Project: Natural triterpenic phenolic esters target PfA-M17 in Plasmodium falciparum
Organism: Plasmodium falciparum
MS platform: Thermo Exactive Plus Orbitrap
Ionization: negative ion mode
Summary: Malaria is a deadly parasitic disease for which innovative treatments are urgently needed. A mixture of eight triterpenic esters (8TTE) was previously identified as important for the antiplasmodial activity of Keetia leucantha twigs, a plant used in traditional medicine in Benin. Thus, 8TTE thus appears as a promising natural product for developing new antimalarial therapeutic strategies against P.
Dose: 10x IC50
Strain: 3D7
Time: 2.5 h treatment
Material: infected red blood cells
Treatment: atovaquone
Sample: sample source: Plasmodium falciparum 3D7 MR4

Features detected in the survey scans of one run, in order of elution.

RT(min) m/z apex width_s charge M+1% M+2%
19.70 265.191 3.6e6 5 1 16 -
19.70 373.269 2.9e6 8 1 24 -
19.70 349.225 2.3e6 4 - - -
19.70 365.243 2.3e6 13 1 25 -
19.70 342.263 1.2e6 7 - - -
19.70 265.180 9.1e5 5 - - -
19.70 485.394 8.9e5 3 - - -
19.70 351.222 8.2e5 4 - - -
19.70 694.571 5.5e5 6 - - -
19.70 581.524 5.0e5 3 - - -
19.70 542.415 4.5e5 6 - - -
19.70 695.530 4.2e5 2 - - -
19.70 682.498 3.7e5 3 - - -
19.71 339.227 2.5e6 6 1 20 -
19.71 285.217 1.6e6 17 - - -
19.71 375.248 1.1e6 8 - - -
19.71 396.237 5.3e5 40 - - -
19.71 290.188 5.2e5 3 - - -
19.71 514.420 4.6e5 6 - - -
19.71 321.194 4.4e5 4 - - -
19.71 313.164 3.7e5 7 - - -
19.72 314.233 2.1e6 6 1 16 -
19.72 512.405 2.1e6 4 1 29 -
19.72 608.535 2.0e6 4 1 38 -
19.72 346.258 4.7e5 13 - - -
19.72 307.238 3.9e5 5 - - -
19.73 417.332 6.0e5 7 - - -
19.73 317.199 3.1e6 4 1 19 34
19.73 371.253 2.6e6 25 1 20 -
19.73 373.233 1.8e6 5 1 19 -
19.73 470.394 1.6e6 6 1 28 -
19.73 389.316 1.2e6 4 1 36 -
19.73 318.170 7.9e5 5 - - -
19.73 596.462 7.0e5 6 1 35 -
19.73 508.373 6.2e5 5 - - -
19.73 594.446 6.2e5 4 - - -
19.73 348.264 4.5e5 6 - - -
19.73 595.431 3.8e5 3 - - -
19.74 262.180 1.8e6 5 1 15 -
19.74 365.279 1.4e6 6 1 20 -
19.74 401.256 9.3e5 6 - - -
19.74 386.273 9.1e5 7 - - -
19.74 324.253 7.0e5 15 - - -
19.74 654.504 5.0e5 5 - - -
19.74 301.120 4.5e5 3 - - -
19.75 634.477 6.5e5 9 - - -
19.75 344.224 5.4e5 4 - - -
19.75 377.243 4.3e5 48 - - -
19.76 565.420 3.8e6 5 1 37 -
19.76 439.352 2.7e6 10 - - -
19.76 388.231 9.8e5 5 - - -
19.76 648.493 7.6e5 4 - - -
19.76 471.378 6.7e5 11 - - -
19.76 636.493 5.7e5 6 - - -
19.76 345.274 5.3e5 12 - - -
19.76 505.363 5.0e5 3 - - -
19.76 592.430 4.7e5 4 - - -
19.76 608.462 4.5e5 4 - - -
19.76 638.509 4.2e5 6 - - -
19.77 577.420 9.2e5 6 1 28 -
19.77 583.430 9.1e5 7 1 39 -
19.77 562.420 6.1e5 6 - - -
19.77 380.290 4.4e5 8 - - -
19.77 622.477 3.8e5 9 - - -
19.78 295.201 1.5e6 7 1 17 -
19.78 553.420 1.0e6 6 1 34 -
19.78 279.243 7.8e5 4 - - -
19.78 652.488 6.9e5 7 - - -
19.78 539.441 6.2e5 3 - - -
19.78 567.436 5.1e5 6 - - -
19.78 535.409 4.8e5 4 - - -
19.78 387.234 4.4e5 4 - - -
19.78 620.460 3.8e5 5 - - -
19.79 341.196 3.1e6 5 1 18 -
19.79 332.185 1.9e6 5 1 21 -
19.79 364.248 8.0e5 24 - - -
19.79 440.355 7.5e5 10 - - -
19.79 341.251 4.2e5 11 - - -
19.79 579.508 3.9e5 11 - - -
19.80 345.238 2.3e6 6 1 16 -
19.80 451.352 1.0e6 8 1 28 -
19.80 489.368 4.7e5 3 - - -
19.80 591.436 4.5e5 4 - - -
19.80 410.301 3.7e5 20 - - -
19.81 422.289 1.9e6 4 1 28 -
19.81 661.550 1.1e6 4 1 43 -
19.81 306.183 9.3e5 5 - - -
19.81 292.204 9.0e5 5 - - -
19.81 561.388 8.9e5 4 1 40 -
19.81 426.321 7.5e5 6 - - -
19.81 484.410 6.7e5 6 - - -
19.81 307.202 6.5e5 6 - - -
19.81 368.290 6.3e5 6 - - -
19.81 619.467 5.3e5 5 - - -
19.81 306.290 4.0e5 6 - - -
19.81 497.358 3.8e5 12 - - -
19.82 306.206 2.7e6 4 1 19 -
19.82 325.201 1.3e6 6 1 18 -
19.82 337.212 8.6e5 5 - - -
19.82 346.201 6.6e5 4 - - -
